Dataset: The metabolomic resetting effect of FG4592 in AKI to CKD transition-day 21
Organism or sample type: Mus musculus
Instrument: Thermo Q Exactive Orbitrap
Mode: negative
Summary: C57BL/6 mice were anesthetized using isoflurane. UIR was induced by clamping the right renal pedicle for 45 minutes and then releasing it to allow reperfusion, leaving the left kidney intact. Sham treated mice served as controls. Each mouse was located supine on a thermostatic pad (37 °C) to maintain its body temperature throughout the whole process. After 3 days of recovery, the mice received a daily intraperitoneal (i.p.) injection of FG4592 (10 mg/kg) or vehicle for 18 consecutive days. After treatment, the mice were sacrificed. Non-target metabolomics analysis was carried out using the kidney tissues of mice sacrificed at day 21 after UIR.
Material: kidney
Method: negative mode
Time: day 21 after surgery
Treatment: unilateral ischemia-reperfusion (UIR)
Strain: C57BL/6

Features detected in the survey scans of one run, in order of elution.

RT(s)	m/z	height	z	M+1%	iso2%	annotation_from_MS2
807	384.255	4.0e6	-	-	-
807	109.003	3.7e6	1	5	-
807	362.237	3.2e6	-	-	-
807	114.933	2.1e6	-	-	-
807	118.925	1.3e6	-	-	-
807	103.038	1.3e6	-	-	-
807	135.030	1.2e6	-	-	-
807	533.289	1.1e6	1	33	-
807	113.925	1.0e6	-	-	-
808	375.275	1.1e8	1	24	2
808	116.927	4.6e7	-	-	-
808	365.247	3.8e7	1	21	36
808	255.233	2.3e7	1	17	1
808	421.227	1.6e7	1	20	-
808	667.534	9.1e6	1	43	11
808	360.255	5.7e6	1	22	-
808	111.018	3.0e6	-	-	-
808	128.034	2.9e6	-	-	-
808	766.540	2.9e6	1	46	16
808	336.255	2.5e6	-	-	-
808	397.227	2.3e6	-	-	-
808	464.315	2.2e6	1	24	-
808	666.537	2.1e6	-	-	-
808	315.254	1.6e6	-	-	-
808	135.970	1.6e6	-	-	-
808	82.952	1.1e6	-	-	-
808	331.268	9.8e5	1	17	-
808	194.905	9.3e5	-	-	-
810	429.195	4.0e7	1	29	4
810	509.289	2.1e7	1	28	5
810	557.289	9.6e6	1	34	-
810	466.296	2.3e6	1	31	-
810	515.085	2.0e6	1	33	52
810	303.200	1.9e6	1	16	-
810	427.201	1.9e6	1	20	-
810	439.105	1.7e6	1	27	-
810	359.296	1.6e6	1	33	-
810	459.291	1.2e6	1	44	-
810	136.998	1.1e6	-	-	-
811	141.922	5.0e6	-	-	-
811	117.927	3.9e6	-	-	-
811	464.127	1.8e6	1	31	-
811	355.265	1.2e6	1	22	-
811	497.075	1.1e6	-	-	-
811	572.482	1.1e6	1	44	38
813	459.203	8.8e6	1	26	-
813	281.212	2.1e6	1	13	-
813	449.174	1.2e6	-	-	-
813	409.236	9.2e5	-	-	-
814	653.302	1.7e7	1	39	7
814	485.283	5.7e6	-	-	-
814	559.305	4.9e6	1	32	9
814	164.070	2.5e6	-	-	-	Phenylalanine, C9H11NO2 [M-H]-
814	114.055	1.6e6	-	-	-
816	134.893	2.9e7	-	-	-
816	149.993	1.5e7	-	-	-
816	568.363	9.8e6	1	29	-	LPC 18:0, C26H54NO7P [M+HCOO]-
816	136.890	9.1e6	-	-	-
816	135.893	3.4e6	1	5	35
816	401.131	2.5e6	-	-	-
816	116.070	1.5e6	-	-	-
816	103.039	1.4e6	-	-	-	C4H7O3-
817	447.137	5.9e6	1	30	14
820	130.086	3.4e6	-	-	-	C6H12NO2-
820	524.300	3.3e6	1	27	-
820	512.300	9.1e5	1	19	-	LPC 14:0, C22H46NO7P [M+HCOO]-
822	339.200	7.4e6	1	20	4
822	134.046	1.0e6	-	-	-	C5H4N5-
824	653.302	6.4e6	1	37	-
825	599.321	8.2e7	1	30	7
825	699.246	2.6e6	1	44	-
825	116.070	1.6e6	-	-	-
825	101.023	1.3e6	-	-	-
828	317.212	3.8e6	1	19	-
828	114.055	1.5e6	1	8	-
828	136.998	9.9e5	-	-	-
830	459.203	3.0e6	1	28	4
830	450.263	1.1e6	-	-	-	LPE 16:1, C21H42NO7P [M-H]-
831	305.249	8.5e6	1	21	3
833	524.300	3.8e7	1	28	5
833	391.226	2.7e6	-	-	-
833	114.055	1.6e6	-	-	-
833	101.023	1.3e6	-	-	-
834	473.283	1.1e7	1	29	-
834	524.280	1.0e7	1	29	5
834	369.159	1.3e6	-	-	-
836	836.583	1.7e6	1	47	-
836	116.070	1.6e6	-	-	-
836	582.511	1.4e6	1	42	10	C35H68NO5-
836	802.562	1.2e6	1	60	-
837	500.279	1.8e7	-	-	-
837	491.342	1.7e7	1	37	11
837	149.993	1.5e7	1	6	-
837	377.273	1.1e7	1	22	3
837	480.310	2.1e6	1	23	4
